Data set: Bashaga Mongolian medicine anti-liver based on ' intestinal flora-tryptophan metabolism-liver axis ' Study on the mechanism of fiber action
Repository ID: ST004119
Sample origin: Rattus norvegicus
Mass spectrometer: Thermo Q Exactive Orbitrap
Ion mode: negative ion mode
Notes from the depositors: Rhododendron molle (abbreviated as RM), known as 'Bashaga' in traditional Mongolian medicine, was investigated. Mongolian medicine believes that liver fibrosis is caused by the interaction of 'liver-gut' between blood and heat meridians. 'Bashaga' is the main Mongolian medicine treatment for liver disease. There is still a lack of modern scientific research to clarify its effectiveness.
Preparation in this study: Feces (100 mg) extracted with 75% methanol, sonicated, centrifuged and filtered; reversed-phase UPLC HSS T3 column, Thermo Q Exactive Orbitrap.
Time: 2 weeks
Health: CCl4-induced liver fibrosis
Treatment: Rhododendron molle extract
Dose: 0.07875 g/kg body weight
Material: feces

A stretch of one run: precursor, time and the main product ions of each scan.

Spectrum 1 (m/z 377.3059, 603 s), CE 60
61.987 (907), 81.033 (729), 132.936 (774), 155.028 (872), 321.789 (999), 351.099 (905)

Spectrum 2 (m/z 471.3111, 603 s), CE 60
81.995 (644), 82.885 (741), 99.925 (961), 109.065 (999)

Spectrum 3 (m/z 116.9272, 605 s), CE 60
99.924 (999), 100.925 (152), 101.923 (22), 116.927 (109)

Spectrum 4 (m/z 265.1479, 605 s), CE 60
61.987 (38), 79.956 (197), 95.951 (42), 96.959 (999)

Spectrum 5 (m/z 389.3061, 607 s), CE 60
51.944 (666), 63.198 (730), 71.629 (748), 76.552 (932), 118.210 (836), 161.602 (761), 174.997 (999), 252.534 (823), 274.209 (878)

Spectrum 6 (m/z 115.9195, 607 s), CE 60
99.924 (999), 100.924 (49), 115.919 (163)

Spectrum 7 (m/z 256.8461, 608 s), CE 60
61.987 (55), 96.894 (63), 99.924 (999), 100.925 (67), 116.927 (722)

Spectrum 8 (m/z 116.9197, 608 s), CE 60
99.924 (999), 100.924 (151)

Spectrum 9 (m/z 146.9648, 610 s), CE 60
61.987 (999), 87.924 (21)

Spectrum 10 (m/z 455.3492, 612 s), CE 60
58.695 (229), 65.723 (182), 70.585 (190), 79.526 (193), 87.055 (230), 92.341 (999), 102.514 (232), 103.046 (216), 413.004 (254)

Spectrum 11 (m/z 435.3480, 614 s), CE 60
53.547 (179), 57.492 (184), 58.593 (213), 71.776 (237), 83.520 (212), 85.026 (221), 92.343 (999), 99.924 (228), 135.548 (265), 295.501 (228)

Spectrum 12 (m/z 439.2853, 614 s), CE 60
67.958 (216), 78.957 (999), 99.924 (847), 115.919 (502), 116.927 (547), 121.064 (460), 122.068 (259), 149.059 (974), 156.966 (225), 184.138 (249), 241.745 (210), 297.709 (282)

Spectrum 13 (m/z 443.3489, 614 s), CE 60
53.947 (635), 73.039 (948), 95.110 (999), 240.759 (807), 392.969 (700), 423.430 (733)

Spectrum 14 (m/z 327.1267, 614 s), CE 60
60.057 (25), 77.091 (29), 99.924 (999), 100.924 (39), 114.979 (30), 115.919 (152), 116.927 (946), 117.927 (60), 164.065 (28), 193.952 (33)

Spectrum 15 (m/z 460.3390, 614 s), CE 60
59.430 (26), 61.987 (999), 80.569 (25), 80.598 (34), 81.152 (37), 82.780 (26), 92.340 (68), 92.346 (56), 324.527 (36), 342.898 (32)

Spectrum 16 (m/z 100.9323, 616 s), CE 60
99.924 (999), 100.925 (83), 100.932 (69), 100.960 (12)

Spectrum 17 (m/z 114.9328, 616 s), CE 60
97.930 (77), 99.924 (999)

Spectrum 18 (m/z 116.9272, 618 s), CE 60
99.924 (999), 100.925 (150), 116.927 (126)

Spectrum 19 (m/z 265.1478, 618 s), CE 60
61.987 (51), 79.956 (191), 95.951 (48), 96.959 (999)

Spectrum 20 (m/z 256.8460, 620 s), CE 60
73.934 (35), 99.924 (999), 100.925 (68), 116.927 (693), 117.928 (47)

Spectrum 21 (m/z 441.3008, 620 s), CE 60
96.958 (264), 99.924 (156), 104.972 (126), 121.065 (217), 135.066 (130), 139.817 (140), 149.060 (999), 259.188 (144), 273.938 (134), 313.310 (122), 386.309 (132)

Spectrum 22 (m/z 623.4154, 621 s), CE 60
56.091 (183), 57.500 (165), 69.272 (245), 92.339 (379), 92.345 (999), 123.430 (223), 134.481 (231), 138.053 (217), 163.076 (318), 353.911 (242)

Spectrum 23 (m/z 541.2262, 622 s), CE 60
56.959 (37), 70.973 (38), 94.895 (43), 99.924 (999), 100.925 (57), 100.932 (45), 115.919 (165), 116.927 (165), 121.148 (45), 254.740 (42), 421.784 (51)

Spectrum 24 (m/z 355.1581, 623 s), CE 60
61.987 (50), 99.924 (999), 115.919 (65), 116.927 (446), 178.019 (37)

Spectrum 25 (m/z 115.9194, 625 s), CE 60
99.924 (999), 100.925 (51), 115.919 (95)

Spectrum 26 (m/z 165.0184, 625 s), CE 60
51.606 (664), 52.156 (722), 61.546 (656), 61.987 (999), 64.612 (762), 89.925 (997), 96.859 (754), 100.232 (779), 112.332 (887)

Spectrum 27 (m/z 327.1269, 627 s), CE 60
88.039 (23), 99.924 (972), 100.925 (72), 100.932 (73), 115.919 (165), 116.927 (999), 117.927 (42), 181.888 (22)

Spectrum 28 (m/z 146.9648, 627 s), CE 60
61.987 (999)

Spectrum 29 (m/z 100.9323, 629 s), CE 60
99.924 (999), 100.925 (84), 100.932 (79), 100.960 (11)

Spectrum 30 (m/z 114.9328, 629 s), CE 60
97.930 (76), 99.924 (999)

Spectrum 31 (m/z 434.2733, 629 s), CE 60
58.050 (696), 98.022 (911), 107.968 (771), 172.031 (999)

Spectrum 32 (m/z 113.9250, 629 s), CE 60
97.930 (999), 113.925 (140)

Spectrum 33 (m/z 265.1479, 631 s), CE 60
61.987 (72), 79.956 (183), 96.959 (999), 99.924 (22)

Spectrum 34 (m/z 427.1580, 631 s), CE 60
61.987 (27), 99.924 (999), 100.925 (53), 100.932 (181), 115.920 (411), 116.927 (454)

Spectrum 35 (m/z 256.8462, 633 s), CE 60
72.978 (43), 97.986 (39), 99.924 (999), 100.925 (92), 116.927 (735)

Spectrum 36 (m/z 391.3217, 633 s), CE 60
90.112 (875), 99.924 (909), 101.890 (855), 179.967 (862), 244.829 (853), 383.948 (999)

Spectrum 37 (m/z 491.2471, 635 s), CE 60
76.892 (36), 79.956 (167), 81.029 (48), 82.112 (45), 99.924 (999), 115.919 (178)

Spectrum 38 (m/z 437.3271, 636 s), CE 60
70.894 (262), 76.019 (251), 92.340 (999), 92.345 (359), 126.762 (330), 154.392 (335), 199.848 (359)

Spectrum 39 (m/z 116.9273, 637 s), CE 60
99.924 (999), 100.924 (136), 116.927 (101)

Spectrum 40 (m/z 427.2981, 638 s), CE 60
99.924 (999), 100.932 (69), 115.919 (397), 116.927 (574)

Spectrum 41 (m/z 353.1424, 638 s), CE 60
96.959 (33), 99.924 (999), 100.925 (51), 100.932 (45), 115.919 (208), 116.927 (979), 264.057 (37)

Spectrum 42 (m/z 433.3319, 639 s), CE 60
61.987 (999), 96.959 (948), 142.080 (496), 196.903 (449), 223.080 (450)

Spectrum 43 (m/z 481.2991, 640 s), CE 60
82.961 (103), 96.958 (208), 99.924 (999), 115.919 (185), 116.927 (977), 141.105 (129), 229.008 (122), 390.134 (133), 397.065 (128)

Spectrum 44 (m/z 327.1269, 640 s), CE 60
50.049 (86), 72.901 (74), 84.937 (101), 99.924 (988), 105.881 (81), 115.920 (109), 116.927 (999), 162.151 (89)

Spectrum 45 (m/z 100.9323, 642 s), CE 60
83.929 (64), 100.932 (999)

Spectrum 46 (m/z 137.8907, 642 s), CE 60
60.023 (54), 65.038 (74), 84.075 (62), 93.033 (839), 99.924 (999), 100.924 (455), 101.923 (226), 137.891 (82)

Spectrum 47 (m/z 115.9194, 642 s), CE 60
99.924 (999), 100.924 (49), 115.919 (90)

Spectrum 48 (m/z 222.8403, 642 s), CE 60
60.343 (64), 78.898 (57), 90.587 (60), 90.695 (79), 99.924 (999), 100.606 (62), 101.280 (58), 123.959 (67)

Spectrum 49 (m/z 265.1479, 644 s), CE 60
61.987 (90), 79.956 (205), 95.951 (34), 96.959 (999)

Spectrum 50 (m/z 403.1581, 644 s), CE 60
54.003 (20), 79.982 (23), 99.924 (999), 100.925 (30), 100.932 (27), 115.920 (130), 116.927 (448), 211.853 (22)

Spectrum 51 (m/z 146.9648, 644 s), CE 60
61.987 (999)
